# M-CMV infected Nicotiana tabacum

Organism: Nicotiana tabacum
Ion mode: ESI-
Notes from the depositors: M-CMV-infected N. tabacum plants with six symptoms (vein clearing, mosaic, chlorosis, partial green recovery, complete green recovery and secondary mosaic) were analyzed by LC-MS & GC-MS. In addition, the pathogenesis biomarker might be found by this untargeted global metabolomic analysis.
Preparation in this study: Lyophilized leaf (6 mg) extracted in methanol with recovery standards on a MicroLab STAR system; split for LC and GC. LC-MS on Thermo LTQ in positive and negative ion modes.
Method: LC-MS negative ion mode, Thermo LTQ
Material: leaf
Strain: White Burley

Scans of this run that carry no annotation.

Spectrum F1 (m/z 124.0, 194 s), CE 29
m/z 59.7 5 | 61.7 100 | 78.7 9 | 79.7 72 | 91.8 4 | 104.0 9 | 104.8 17 | 123.7 34

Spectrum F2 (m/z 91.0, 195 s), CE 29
m/z 59.9 1 | 73.0 1 | 76.9 1 | 90.8 100

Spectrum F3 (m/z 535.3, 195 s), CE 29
m/z 435.2 2 | 503.3 100 | 504.3 9 | 517.3 6

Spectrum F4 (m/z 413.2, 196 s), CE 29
m/z 124.9 6 | 130.8 16 | 142.9 42 | 149.0 6 | 160.9 57 | 179.0 100 | 215.2 9 | 216.2 3 | 261.0 2 | 329.2 2 | 335.0 3 | 367.5 2

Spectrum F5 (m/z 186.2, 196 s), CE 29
m/z 90.7 13 | 91.8 20 | 92.8 16 | 115.8 14 | 122.0 12 | 123.1 18 | 124.0 36 | 124.9 27 | 134.8 12 | 141.0 15 | 145.8 8 | 147.0 35 | 147.9 37 | 148.8 19 | 154.9 10 | 165.8 29 | 167.0 100 | 168.0 35

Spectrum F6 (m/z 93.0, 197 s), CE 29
m/z 91.8 6 | 92.7 100

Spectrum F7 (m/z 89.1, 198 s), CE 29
m/z 88.0 15 | 88.8 100

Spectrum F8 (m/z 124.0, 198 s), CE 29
m/z 59.9 3 | 61.7 100 | 79.6 60 | 90.9 3 | 91.7 4 | 92.9 2 | 103.8 4 | 104.9 16 | 105.8 3 | 123.9 33

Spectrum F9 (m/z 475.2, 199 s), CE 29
m/z 147.7 2 | 267.2 5 | 295.0 100 | 296.1 14 | 447.2 31 | 448.3 9

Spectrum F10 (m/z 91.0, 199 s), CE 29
m/z 89.0 1 | 90.9 100

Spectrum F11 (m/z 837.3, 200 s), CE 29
m/z 698.4 6 | 805.4 100 | 806.4 26

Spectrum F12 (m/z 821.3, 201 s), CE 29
m/z 666.3 3 | 698.2 100 | 789.5 3
